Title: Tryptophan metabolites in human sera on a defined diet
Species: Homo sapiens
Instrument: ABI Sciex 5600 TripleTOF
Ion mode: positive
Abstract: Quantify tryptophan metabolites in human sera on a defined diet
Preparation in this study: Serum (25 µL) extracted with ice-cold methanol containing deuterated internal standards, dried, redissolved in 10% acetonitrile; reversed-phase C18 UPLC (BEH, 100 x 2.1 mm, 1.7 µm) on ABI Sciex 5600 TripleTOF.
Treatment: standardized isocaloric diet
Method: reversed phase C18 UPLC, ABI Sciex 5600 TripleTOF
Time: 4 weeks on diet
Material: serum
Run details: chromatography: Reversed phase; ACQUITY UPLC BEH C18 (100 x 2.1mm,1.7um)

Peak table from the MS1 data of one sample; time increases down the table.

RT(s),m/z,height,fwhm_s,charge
702,158.976,9.4e2,25,-
702,193.177,9.0e2,14,-
702,112.964,8.7e2,21,-
702,130.977,8.6e2,23,-
702,383.247,8.5e2,21,1
702,353.289,7.3e2,11,-
702,153.141,6.4e2,11,-
704,355.249,9.7e3,11,1
704,229.167,7.9e3,9,-
704,251.150,1.6e3,9,-
704,268.217,6.4e2,11,-
706,315.252,4.2e3,21,-
706,329.232,1.2e3,21,-
706,335.221,1.1e3,11,-
706,205.106,6.4e2,9,-
706,257.201,6.3e2,9,-
706,297.292,6.3e2,9,-
706,279.121,6.1e2,11,-
708,296.291,1.7e3,9,-
708,292.220,1.2e3,9,-
708,337.292,9.9e2,12,-
708,369.231,6.1e2,12,-
711,383.218,1.6e3,9,-
711,447.312,1.3e3,14,-
711,470.300,8.9e2,11,-
713,311.216,2.4e4,7,1
713,271.219,1.3e4,9,-
713,289.232,7.4e3,9,-
713,145.135,1.7e3,9,-
713,257.097,1.4e3,9,-
718,350.269,1.0e3,16,-
718,251.151,9.9e2,9,-
718,211.153,8.6e2,9,-
722,455.277,5.3e3,11,1
722,336.288,3.5e3,14,-
722,415.280,2.4e3,11,-
722,352.285,1.9e3,48,1
722,296.290,1.5e3,9,-
722,299.171,1.4e3,9,-
722,370.398,6.9e2,30,-
